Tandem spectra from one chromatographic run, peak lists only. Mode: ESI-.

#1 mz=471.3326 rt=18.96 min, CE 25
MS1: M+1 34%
251.8214 : 96; 239.7744 : 73;
238.0742 : 72; 198.7839 : 81;
144.9039 : 100; 113.0237 : 89

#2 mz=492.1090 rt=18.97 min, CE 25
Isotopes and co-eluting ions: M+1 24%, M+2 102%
492.1092 : 51; 475.2360 : 2;
456.1322 : 100; 395.9602 : 3;
231.2887 : 3; 220.8525 : 24;
144.9046 : 3

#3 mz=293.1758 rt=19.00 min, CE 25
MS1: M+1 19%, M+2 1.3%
293.1777 : 74; 249.1859 : 9;
236.1329 : 3; 236.1050 : 100;
236.0768 : 3; 221.1543 : 71;
221.1293 : 2; 220.1461 : 18;
208.0641 : 14; 193.1594 : 16

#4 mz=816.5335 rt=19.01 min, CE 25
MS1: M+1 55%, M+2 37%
766.5510 : 52; 527.0621 : 42;
303.2359 : 100; 240.9908 : 45;
190.8764 : 42

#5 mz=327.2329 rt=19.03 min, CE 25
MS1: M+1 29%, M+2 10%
301.2063 : 32; 283.2436 : 100;
75.0074 : 58

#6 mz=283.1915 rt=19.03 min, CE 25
265.1808 : 100; 264.9994 : 37;
240.8703 : 42; 231.1662 : 43;
221.1911 : 43; 121.8647 : 36;
115.0673 : 29

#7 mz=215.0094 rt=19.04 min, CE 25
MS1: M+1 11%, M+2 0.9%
215.0093 : 100; 182.8594 : 1

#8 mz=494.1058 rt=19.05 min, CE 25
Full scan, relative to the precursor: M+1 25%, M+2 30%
494.1057 : 72; 458.1292 : 100;
456.1322 : 44; 301.2260 : 4;
222.8496 : 20; 220.8523 : 11

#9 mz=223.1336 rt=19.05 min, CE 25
223.1332 : 98; 190.8878 : 73;
181.1220 : 22; 179.9101 : 15;
179.1068 : 34; 179.0698 : 22;
176.8367 : 76; 162.8926 : 100;
161.8850 : 74; 146.8977 : 38

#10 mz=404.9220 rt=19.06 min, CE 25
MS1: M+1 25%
301.2119 : 83; 227.0364 : 84;
227.0121 : 80; 202.9284 : 100;
144.9077 : 46; 110.9460 : 46;
100.0879 : 40; 98.9971 : 46;
79.0269 : 43

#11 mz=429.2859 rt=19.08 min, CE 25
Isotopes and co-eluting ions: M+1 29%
429.2801 : 100; 301.2245 : 65;
298.2750 : 71; 266.1857 : 62;
261.2046 : 64; 109.1479 : 59;
99.0074 : 94; 83.0490 : 70

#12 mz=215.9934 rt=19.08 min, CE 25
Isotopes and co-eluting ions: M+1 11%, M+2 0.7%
215.9932 : 100; 157.8627 : 1;
144.0080 : 2; 125.8724 : 1

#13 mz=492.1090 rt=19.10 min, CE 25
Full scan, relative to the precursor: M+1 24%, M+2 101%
492.1089 : 47; 456.1324 : 100;
272.9261 : 3; 265.8145 : 2;
232.8125 : 3; 220.8535 : 25;
168.9833 : 2; 114.0311 : 3;
92.9588 : 2; 92.0450 : 2

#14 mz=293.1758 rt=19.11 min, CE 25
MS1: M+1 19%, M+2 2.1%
293.1778 : 76; 249.1866 : 8;
236.1327 : 2; 236.1049 : 100;
236.0769 : 3; 221.1542 : 73;
220.1465 : 17; 208.0642 : 11;
193.1590 : 14

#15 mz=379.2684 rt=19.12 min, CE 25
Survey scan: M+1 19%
374.7669 : 100; 228.8243 : 99;
150.0203 : 82; 125.9923 : 84

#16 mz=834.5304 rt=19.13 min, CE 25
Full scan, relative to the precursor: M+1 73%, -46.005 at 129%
751.5512 : 58; 303.2339 : 76;
283.2633 : 100; 130.0418 : 48

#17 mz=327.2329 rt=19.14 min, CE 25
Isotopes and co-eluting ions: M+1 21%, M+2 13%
301.2240 : 81; 283.2428 : 100;
103.1306 : 24; 75.0077 : 32

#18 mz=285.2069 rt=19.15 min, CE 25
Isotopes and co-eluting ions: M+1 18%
285.2073 : 100; 234.1214 : 7;
227.2015 : 11; 208.2249 : 6;
118.0095 : 7; 79.1098 : 7;
75.0077 : 21

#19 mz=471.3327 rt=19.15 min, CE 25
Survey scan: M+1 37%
301.2365 : 100; 301.2003 : 99;
215.2334 : 51; 155.1374 : 47;
127.0369 : 39; 113.0239 : 71;
111.8436 : 47

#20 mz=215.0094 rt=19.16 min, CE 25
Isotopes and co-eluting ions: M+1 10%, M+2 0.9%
215.0093 : 100; 182.8592 : 1

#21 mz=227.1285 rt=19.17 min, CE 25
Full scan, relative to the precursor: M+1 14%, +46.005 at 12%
227.1289 : 100; 183.1386 : 71;
183.1015 : 12; 180.8299 : 19;
165.1274 : 22; 165.0915 : 9;
158.9745 : 16; 115.9198 : 19;
110.9499 : 10; 99.9239 : 13

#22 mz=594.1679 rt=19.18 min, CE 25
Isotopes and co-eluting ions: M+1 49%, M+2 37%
280.2650 : 100; 220.8494 : 86;
158.4832 : 87; 127.0696 : 80;
107.4510 : 85; 104.4221 : 93

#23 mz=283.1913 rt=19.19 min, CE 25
265.1796 : 100; 240.8711 : 49;
239.1988 : 66; 238.8259 : 47;
164.2021 : 54

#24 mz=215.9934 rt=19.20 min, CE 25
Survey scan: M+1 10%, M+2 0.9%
215.9935 : 100; 157.8626 : 1;
144.0081 : 2; 125.8723 : 1

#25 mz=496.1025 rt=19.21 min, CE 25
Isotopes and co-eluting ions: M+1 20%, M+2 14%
496.1043 : 100; 460.1279 : 98;
458.1292 : 99; 394.2958 : 12;
301.2281 : 16; 224.8462 : 14;
222.8505 : 27; 110.9551 : 11;
107.0970 : 10

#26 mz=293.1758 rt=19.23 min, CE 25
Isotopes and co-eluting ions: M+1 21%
293.1780 : 74; 249.1862 : 8;
236.1049 : 100; 221.1542 : 63;
220.1467 : 17; 208.0638 : 11;
193.1590 : 17

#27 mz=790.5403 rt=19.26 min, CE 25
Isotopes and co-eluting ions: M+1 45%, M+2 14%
790.5331 : 62; 480.3106 : 18;
473.3979 : 14; 436.4804 : 15;
327.2341 : 100; 301.2216 : 43;
283.2643 : 50; 283.2365 : 22;
235.7863 : 14; 110.9482 : 15

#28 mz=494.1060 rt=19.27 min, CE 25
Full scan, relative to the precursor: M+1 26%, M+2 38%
494.1062 : 63; 458.1299 : 100;
456.1333 : 45; 315.7636 : 3;
222.8503 : 23; 220.8525 : 12;
212.1152 : 3; 117.0629 : 3

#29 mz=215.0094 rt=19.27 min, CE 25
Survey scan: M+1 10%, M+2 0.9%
215.0092 : 100; 182.8591 : 1

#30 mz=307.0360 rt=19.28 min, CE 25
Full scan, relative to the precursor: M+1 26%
307.0353 : 100; 301.2222 : 9;
263.0436 : 6; 112.9841 : 10;
102.9556 : 21; 93.0820 : 6;
90.1168 : 7

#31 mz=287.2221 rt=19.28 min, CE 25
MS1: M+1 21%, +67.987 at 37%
287.2225 : 100; 236.8518 : 9;
228.7910 : 13; 116.0260 : 9

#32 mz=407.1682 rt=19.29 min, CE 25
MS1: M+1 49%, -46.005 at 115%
227.2674 : 65; 206.0587 : 33;
129.9047 : 37; 112.9846 : 100

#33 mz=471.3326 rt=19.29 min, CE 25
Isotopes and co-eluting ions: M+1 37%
352.7394 : 55; 319.7266 : 62;
301.2275 : 89; 227.1134 : 100;
122.9982 : 56

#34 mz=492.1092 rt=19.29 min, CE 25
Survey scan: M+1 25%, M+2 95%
492.1079 : 46; 456.1321 : 100;
231.2882 : 2; 220.8525 : 23

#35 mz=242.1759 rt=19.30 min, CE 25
242.1759 : 100; 225.1489 : 13;
221.8418 : 8; 181.1592 : 5;
162.8385 : 43; 160.8413 : 41

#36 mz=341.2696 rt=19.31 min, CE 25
341.2699 : 34; 307.9296 : 17;
301.2332 : 32; 297.2437 : 67;
283.2631 : 39; 281.0875 : 35;
239.0394 : 35; 222.8420 : 17;
110.9452 : 22; 75.0077 : 100

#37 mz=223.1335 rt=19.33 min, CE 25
223.1332 : 76; 190.8879 : 70;
181.1228 : 25; 179.1069 : 28;
179.0713 : 12; 176.8367 : 42;
164.8353 : 12; 162.8923 : 100;
161.8850 : 55; 146.8977 : 30

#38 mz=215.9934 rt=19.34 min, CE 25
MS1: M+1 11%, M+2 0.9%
215.9931 : 100; 157.8625 : 1;
144.0079 : 2; 125.8724 : 1

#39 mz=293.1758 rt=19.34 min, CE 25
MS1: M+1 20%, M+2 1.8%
293.1777 : 70; 249.1849 : 8;
236.1330 : 2; 236.1050 : 100;
221.1541 : 73; 221.1288 : 2;
220.1463 : 15; 208.0646 : 13;
193.1590 : 15; 96.9587 : 2

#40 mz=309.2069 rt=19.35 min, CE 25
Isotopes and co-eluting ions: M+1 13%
301.2074 : 80; 293.2120 : 100;
278.9167 : 44; 249.2229 : 37;
149.0969 : 77; 110.9519 : 26;
106.9615 : 25

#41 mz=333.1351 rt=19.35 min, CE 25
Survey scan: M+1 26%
301.2352 : 18; 301.1999 : 11;
265.1478 : 100; 249.0965 : 8;
242.8245 : 10

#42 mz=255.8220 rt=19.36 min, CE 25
255.8219 : 6; 219.8449 : 100;
217.8498 : 2; 112.9845 : 2

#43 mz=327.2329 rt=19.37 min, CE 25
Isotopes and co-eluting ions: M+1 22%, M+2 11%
301.2234 : 100; 283.2426 : 97;
229.1956 : 30; 121.9249 : 28;
110.9507 : 30; 75.0076 : 59

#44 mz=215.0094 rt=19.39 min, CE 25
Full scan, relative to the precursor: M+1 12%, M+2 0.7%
215.0092 : 100; 182.8589 : 1

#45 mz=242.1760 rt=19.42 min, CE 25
242.1752 : 100; 228.1227 : 12;
225.1499 : 13; 221.8421 : 9;
209.8804 : 6; 181.1582 : 8;
162.8384 : 47; 160.8417 : 36;
76.9259 : 5

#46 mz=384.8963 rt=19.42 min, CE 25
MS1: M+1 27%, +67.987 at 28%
301.2065 : 64; 269.8456 : 44;
227.1727 : 58; 195.0202 : 47;
129.9751 : 100; 112.9847 : 52

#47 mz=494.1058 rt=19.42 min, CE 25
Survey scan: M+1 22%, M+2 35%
494.1068 : 59; 458.2029 : 4;
458.1295 : 100; 456.1324 : 41;
301.2274 : 6; 227.1318 : 6;
222.8504 : 20; 220.8524 : 12;
211.1095 : 3; 168.0537 : 3

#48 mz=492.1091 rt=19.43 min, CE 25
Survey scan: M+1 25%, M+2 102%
492.1091 : 51; 470.7965 : 3;
456.1323 : 100; 240.7614 : 2;
220.8529 : 24; 134.8400 : 2;
131.1031 : 2; 110.9466 : 3

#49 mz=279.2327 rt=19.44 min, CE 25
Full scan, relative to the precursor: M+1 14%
279.2326 : 100; 144.9084 : 2

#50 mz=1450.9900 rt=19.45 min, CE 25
700.4557 : 24; 697.4819 : 34;
415.2253 : 43; 301.2213 : 61;
281.2483 : 31; 280.2362 : 28;
279.2325 : 100; 152.9956 : 62;
86.1064 : 23; 78.9578 : 26

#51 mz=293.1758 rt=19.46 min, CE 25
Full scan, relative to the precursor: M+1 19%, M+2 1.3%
293.1781 : 68; 249.1855 : 7;
236.1325 : 2; 236.1050 : 100;
236.0768 : 2; 221.1542 : 71;
221.1293 : 2; 220.1467 : 19;
208.0645 : 14; 193.1593 : 15

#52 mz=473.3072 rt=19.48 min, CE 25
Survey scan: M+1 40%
301.2216 : 100; 255.8943 : 84;
219.2564 : 87; 208.1553 : 96;
200.0836 : 88

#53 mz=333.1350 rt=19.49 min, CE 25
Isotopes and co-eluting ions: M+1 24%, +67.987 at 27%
301.2409 : 22; 301.2020 : 22;
291.9339 : 11; 265.1481 : 100;
242.8259 : 13; 206.1888 : 10;
119.8843 : 10; 88.8742 : 11

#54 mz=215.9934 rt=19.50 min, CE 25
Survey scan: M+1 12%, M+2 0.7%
215.9935 : 100; 157.8628 : 1;
144.0081 : 2; 125.8725 : 1

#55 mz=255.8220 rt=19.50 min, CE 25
255.8223 : 7; 219.8452 : 100;
112.9848 : 3

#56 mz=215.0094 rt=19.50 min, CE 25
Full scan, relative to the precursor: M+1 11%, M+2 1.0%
215.0093 : 100; 182.8590 : 2

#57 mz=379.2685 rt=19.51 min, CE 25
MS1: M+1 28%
301.2141 : 60; 227.0339 : 100;
211.9278 : 36; 192.9273 : 37

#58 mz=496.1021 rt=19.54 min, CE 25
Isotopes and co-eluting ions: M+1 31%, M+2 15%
496.1033 : 75; 460.1272 : 91;
458.1305 : 100; 230.8459 : 14;
224.8469 : 14; 222.8482 : 25;
168.0623 : 9

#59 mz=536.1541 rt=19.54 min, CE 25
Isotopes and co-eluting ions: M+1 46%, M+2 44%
536.1520 : 83; 500.1758 : 100;
498.1833 : 34; 329.7865 : 36;
301.2203 : 78; 212.1198 : 23;
177.8826 : 22; 96.1303 : 21

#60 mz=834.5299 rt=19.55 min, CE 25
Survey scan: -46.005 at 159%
766.5332 : 100; 419.2610 : 50;
367.7907 : 50; 334.2833 : 44;
303.2336 : 81; 283.2659 : 80;
77.0665 : 36

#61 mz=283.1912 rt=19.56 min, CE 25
265.1800 : 100; 240.8707 : 72;
239.2009 : 91; 229.0877 : 44;
221.1902 : 90; 220.8079 : 42;
163.1124 : 50; 103.8977 : 37

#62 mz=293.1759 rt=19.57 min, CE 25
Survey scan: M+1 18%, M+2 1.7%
293.1777 : 66; 249.1859 : 11;
236.1331 : 2; 236.1050 : 100;
236.0772 : 3; 221.1543 : 74;
220.1466 : 17; 208.0644 : 13;
207.1407 : 3; 193.1596 : 16

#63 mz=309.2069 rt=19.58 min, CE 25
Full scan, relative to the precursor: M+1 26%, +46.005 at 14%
301.2407 : 63; 301.2023 : 59;
293.2124 : 82; 278.9165 : 61;
222.8501 : 42; 191.1177 : 31;
178.0554 : 35; 149.0965 : 100

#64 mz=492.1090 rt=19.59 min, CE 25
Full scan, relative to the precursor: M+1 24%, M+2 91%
492.1088 : 51; 456.1323 : 100;
456.0589 : 4; 415.2128 : 3;
220.8527 : 23; 160.0946 : 3;
155.0432 : 3; 127.0493 : 3;
110.9479 : 4; 78.0568 : 3

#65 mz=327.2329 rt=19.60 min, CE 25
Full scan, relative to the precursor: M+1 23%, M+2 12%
327.2283 : 100; 301.2220 : 97;
283.2427 : 62; 269.2117 : 18;
263.9673 : 16; 245.1333 : 18;
110.9522 : 15; 101.9663 : 15;
76.9815 : 15; 75.0075 : 33

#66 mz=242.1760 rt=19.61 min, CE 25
242.1758 : 100; 231.2353 : 6;
225.1495 : 12; 162.8382 : 27;
160.8412 : 31

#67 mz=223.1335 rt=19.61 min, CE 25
223.1335 : 88; 190.8874 : 74;
181.1225 : 15; 179.1068 : 25;
179.0706 : 17; 176.8364 : 46;
164.8354 : 10; 162.8925 : 100;
161.8847 : 59; 146.8976 : 42

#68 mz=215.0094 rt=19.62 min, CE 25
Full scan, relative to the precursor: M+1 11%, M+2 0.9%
215.0092 : 100; 182.8596 : 1

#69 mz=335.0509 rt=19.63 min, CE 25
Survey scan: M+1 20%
335.0531 : 100; 310.3258 : 16;
301.2163 : 30; 267.1447 : 15;
265.0481 : 95; 244.8227 : 31;
227.0895 : 16; 227.0663 : 45;
196.9003 : 16; 185.2091 : 16

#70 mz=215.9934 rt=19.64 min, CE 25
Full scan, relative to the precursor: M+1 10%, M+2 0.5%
215.9931 : 100; 157.8622 : 1;
144.0083 : 2; 125.8724 : 1

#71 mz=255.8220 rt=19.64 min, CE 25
255.8219 : 7; 219.9495 : 2;
219.8449 : 100; 112.9846 : 3

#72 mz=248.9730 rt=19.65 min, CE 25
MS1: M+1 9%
248.9728 : 100; 112.9846 : 1

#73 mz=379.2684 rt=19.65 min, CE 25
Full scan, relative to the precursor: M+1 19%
301.2230 : 100; 227.0412 : 63;
227.0193 : 77; 119.9527 : 34;
112.0912 : 38

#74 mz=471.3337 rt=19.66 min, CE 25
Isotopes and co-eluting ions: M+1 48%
275.7238 : 100; 262.8939 : 82;
113.0238 : 82; 110.9512 : 100

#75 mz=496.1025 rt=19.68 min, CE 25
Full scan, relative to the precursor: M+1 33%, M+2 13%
496.1050 : 80; 460.1265 : 78;
458.1295 : 100; 230.8461 : 9;
224.8473 : 11; 222.8510 : 18;
209.9222 : 8; 131.1090 : 9

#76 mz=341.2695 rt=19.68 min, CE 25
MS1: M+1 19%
341.2704 : 20; 301.2331 : 25;
299.0967 : 19; 297.2437 : 66;
283.2640 : 41; 281.0880 : 52;
239.0403 : 31; 227.2037 : 29;
158.9738 : 22; 75.0076 : 100

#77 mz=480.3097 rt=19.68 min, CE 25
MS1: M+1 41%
480.3123 : 58; 308.0489 : 25;
283.2648 : 100; 255.2309 : 30;
91.0254 : 23

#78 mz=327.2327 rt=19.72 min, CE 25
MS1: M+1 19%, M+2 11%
301.2372 : 45; 301.2006 : 43;
283.2415 : 100; 269.2119 : 29;
144.0992 : 19; 104.1186 : 22;
75.0075 : 47

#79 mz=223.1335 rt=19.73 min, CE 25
223.1334 : 71; 213.0452 : 9;
190.8876 : 78; 181.1235 : 21;
179.1074 : 27; 179.0714 : 18;
176.8359 : 41; 162.8927 : 100;
161.8849 : 58; 146.8981 : 40

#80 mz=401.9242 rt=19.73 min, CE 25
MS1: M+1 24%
301.2445 : 23; 301.2078 : 29;
263.8892 : 100; 234.9354 : 11;
211.1886 : 13; 163.1675 : 12;
148.1322 : 14; 126.1073 : 12

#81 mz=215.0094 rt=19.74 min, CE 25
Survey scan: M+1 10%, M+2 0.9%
215.0092 : 100; 182.8593 : 1

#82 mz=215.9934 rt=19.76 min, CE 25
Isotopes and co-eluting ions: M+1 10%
215.9935 : 100; 157.8619 : 1;
144.0078 : 2; 125.8726 : 1

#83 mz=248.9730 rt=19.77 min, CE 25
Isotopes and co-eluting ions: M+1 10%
248.9727 : 100; 112.9846 : 1

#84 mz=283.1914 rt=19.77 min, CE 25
283.1950 : 100; 265.1815 : 22;
240.8707 : 13; 239.2011 : 12;
229.0969 : 10; 229.0756 : 11;
221.1907 : 15; 215.8909 : 9;
212.2043 : 9; 144.9104 : 11

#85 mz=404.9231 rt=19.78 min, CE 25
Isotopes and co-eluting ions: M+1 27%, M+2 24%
359.0648 : 38; 331.2650 : 38;
301.2141 : 44; 235.0133 : 33;
227.0390 : 69; 227.0161 : 31;
202.9284 : 100

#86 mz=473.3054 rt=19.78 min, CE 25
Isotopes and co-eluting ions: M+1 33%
473.3021 : 100; 93.9079 : 13;
84.3824 : 12; 78.6688 : 13;
77.1237 : 12

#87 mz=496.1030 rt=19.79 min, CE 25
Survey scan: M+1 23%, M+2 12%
496.1026 : 74; 460.1261 : 79;
458.1307 : 100; 343.2493 : 10;
224.8509 : 10; 222.8498 : 19;
177.1788 : 9; 174.9847 : 10;
144.9091 : 12; 128.8798 : 9

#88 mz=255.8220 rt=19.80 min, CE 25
255.8220 : 7; 219.8450 : 100;
112.9847 : 2

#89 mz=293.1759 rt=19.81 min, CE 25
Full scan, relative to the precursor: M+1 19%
293.1778 : 67; 249.1850 : 7;
236.1334 : 3; 236.1050 : 100;
221.1541 : 68; 221.1294 : 3;
220.1464 : 17; 208.0639 : 12;
193.1591 : 17

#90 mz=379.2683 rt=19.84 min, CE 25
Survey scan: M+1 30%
311.1690 : 69; 301.2354 : 100;
130.1431 : 45; 80.9575 : 44

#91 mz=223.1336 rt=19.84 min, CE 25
223.1330 : 62; 190.8878 : 71;
181.1227 : 20; 179.1072 : 20;
179.0706 : 11; 176.8366 : 33;
164.8362 : 10; 162.8925 : 100;
161.8847 : 65; 146.8974 : 35

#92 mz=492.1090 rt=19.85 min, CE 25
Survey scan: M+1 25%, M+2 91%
492.1074 : 44; 456.1318 : 100;
456.0585 : 5; 454.1371 : 4;
220.8529 : 22; 196.8991 : 3

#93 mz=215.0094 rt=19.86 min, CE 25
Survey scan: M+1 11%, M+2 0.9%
215.0092 : 100; 182.8589 : 1

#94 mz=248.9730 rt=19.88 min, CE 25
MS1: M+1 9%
248.9729 : 100; 112.9845 : 1

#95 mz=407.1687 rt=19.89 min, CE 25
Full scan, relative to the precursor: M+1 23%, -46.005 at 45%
301.2211 : 54; 168.0533 : 35;
127.1451 : 40; 112.9845 : 100;
76.1055 : 33

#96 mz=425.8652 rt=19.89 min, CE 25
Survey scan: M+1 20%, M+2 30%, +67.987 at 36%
352.4328 : 30; 301.2165 : 100;
288.7115 : 25; 242.2459 : 34;
221.9027 : 53; 211.0969 : 30;
168.0413 : 29; 105.9100 : 27;
102.9558 : 33; 85.9865 : 24

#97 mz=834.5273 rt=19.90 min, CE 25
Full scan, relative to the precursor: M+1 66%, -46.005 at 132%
766.5358 : 85; 303.2323 : 100;
301.2300 : 56; 231.2813 : 64;
167.8241 : 43; 166.1797 : 49

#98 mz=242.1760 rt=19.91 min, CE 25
242.1757 : 100; 227.8314 : 6;
227.8095 : 8; 225.1479 : 9;
207.8097 : 4; 188.1530 : 5;
181.1581 : 7; 162.8382 : 18;
160.9555 : 5; 160.8414 : 20

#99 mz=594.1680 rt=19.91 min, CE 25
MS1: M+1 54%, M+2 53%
456.1339 : 71; 320.3148 : 48;
305.1810 : 46; 301.3268 : 47;
301.2140 : 70; 278.9579 : 49;
261.8911 : 59; 227.2270 : 98;
227.2031 : 100; 98.9492 : 55

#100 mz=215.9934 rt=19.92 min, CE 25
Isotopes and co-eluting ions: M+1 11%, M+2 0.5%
215.9934 : 100; 157.8623 : 1;
144.0084 : 2; 125.8726 : 1

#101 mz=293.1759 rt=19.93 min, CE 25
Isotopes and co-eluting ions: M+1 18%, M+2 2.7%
293.1777 : 66; 249.1856 : 9;
236.1331 : 3; 236.1049 : 100;
221.1542 : 68; 220.1466 : 18;
208.0643 : 10; 193.1588 : 15;
96.9587 : 2

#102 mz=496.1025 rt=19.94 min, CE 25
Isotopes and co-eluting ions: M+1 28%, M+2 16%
496.1024 : 84; 460.1264 : 71;
458.1299 : 100; 301.2362 : 13;
301.2043 : 13; 226.7511 : 19;
222.8500 : 18; 214.7707 : 9;
180.9232 : 9; 87.9165 : 8

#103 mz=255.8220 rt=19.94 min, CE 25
255.8221 : 7; 219.9502 : 2;
219.8450 : 100; 112.9846 : 3

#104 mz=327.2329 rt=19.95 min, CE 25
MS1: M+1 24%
301.2113 : 45; 283.2435 : 100;
255.2320 : 49; 234.7299 : 34;
228.0526 : 60; 195.0129 : 33;
166.9869 : 32; 119.9541 : 29;
101.9181 : 30; 75.0077 : 82

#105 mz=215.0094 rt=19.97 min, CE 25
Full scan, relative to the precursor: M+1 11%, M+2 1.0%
215.0092 : 100; 182.8587 : 2

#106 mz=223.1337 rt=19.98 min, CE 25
223.1328 : 74; 190.8877 : 72;
181.1229 : 14; 179.1067 : 17;
179.0710 : 13; 176.8362 : 32;
163.0032 : 10; 162.8927 : 100;
161.8850 : 58; 146.8974 : 49

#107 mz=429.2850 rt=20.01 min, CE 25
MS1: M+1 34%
429.2828 : 100; 393.9776 : 46;
301.2258 : 67; 260.7816 : 55;
227.8440 : 83; 147.1559 : 50;
99.0079 : 75; 83.0491 : 62;
78.1026 : 55

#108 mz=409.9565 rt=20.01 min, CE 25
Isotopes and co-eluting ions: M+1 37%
363.9485 : 77; 301.2234 : 100;
227.1399 : 65; 227.1174 : 53

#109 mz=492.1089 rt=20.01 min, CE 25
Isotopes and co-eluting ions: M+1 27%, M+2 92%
492.1092 : 47; 456.1320 : 100;
456.0593 : 5; 409.3204 : 3;
385.6855 : 3; 301.2249 : 3;
242.8312 : 3; 241.1405 : 3;
220.8529 : 22; 114.8505 : 3

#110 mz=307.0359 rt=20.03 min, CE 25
307.0352 : 100; 301.2134 : 9;
259.1898 : 7; 228.0572 : 9;
227.8775 : 16; 214.2078 : 8;
112.9847 : 10; 102.9557 : 38

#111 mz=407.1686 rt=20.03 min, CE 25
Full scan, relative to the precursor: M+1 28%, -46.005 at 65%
350.2204 : 27; 301.2150 : 100;
112.9844 : 56

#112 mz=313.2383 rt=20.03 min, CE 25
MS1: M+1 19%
313.2388 : 54; 301.2259 : 5;
285.2058 : 4; 280.9169 : 23;
269.2141 : 11; 260.8866 : 4;
255.2319 : 35; 144.9107 : 5;
110.9497 : 4; 75.0075 : 100

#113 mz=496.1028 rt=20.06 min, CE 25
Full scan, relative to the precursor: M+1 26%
496.1022 : 51; 460.1283 : 64;
458.1294 : 100; 301.2313 : 23;
301.1987 : 13; 268.9205 : 12;
226.7543 : 22; 222.8502 : 23;
152.1810 : 11; 135.1009 : 13

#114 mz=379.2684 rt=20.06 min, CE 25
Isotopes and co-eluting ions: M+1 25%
284.1582 : 45; 275.3273 : 37;
227.8296 : 100

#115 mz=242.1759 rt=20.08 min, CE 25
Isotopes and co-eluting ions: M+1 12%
242.1759 : 100; 225.1495 : 15;
214.1456 : 7; 206.0779 : 5;
181.1587 : 5; 162.8381 : 19;
160.8418 : 14; 110.9407 : 5

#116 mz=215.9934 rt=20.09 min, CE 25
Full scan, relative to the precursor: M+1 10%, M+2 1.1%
215.9934 : 100; 157.8624 : 1;
144.0081 : 3; 125.8726 : 1

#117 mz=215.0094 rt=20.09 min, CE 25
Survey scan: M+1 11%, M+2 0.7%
215.0092 : 100; 182.8589 : 2

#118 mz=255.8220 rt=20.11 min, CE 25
255.8218 : 7; 219.9495 : 3;
219.8449 : 100; 217.8501 : 2;
112.9846 : 3

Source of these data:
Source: Mus musculus
Acquired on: Thermo Q Exactive Plus Orbitrap
Run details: method: negative mode, reversed phase C18; material: liver; treatment: 24 h fasting, no NAC; genotype: wild type; chromatography: Reversed phase; ACQUITY UPLC CSH C18 (100 x 2.1mm,1.7um)
Dataset: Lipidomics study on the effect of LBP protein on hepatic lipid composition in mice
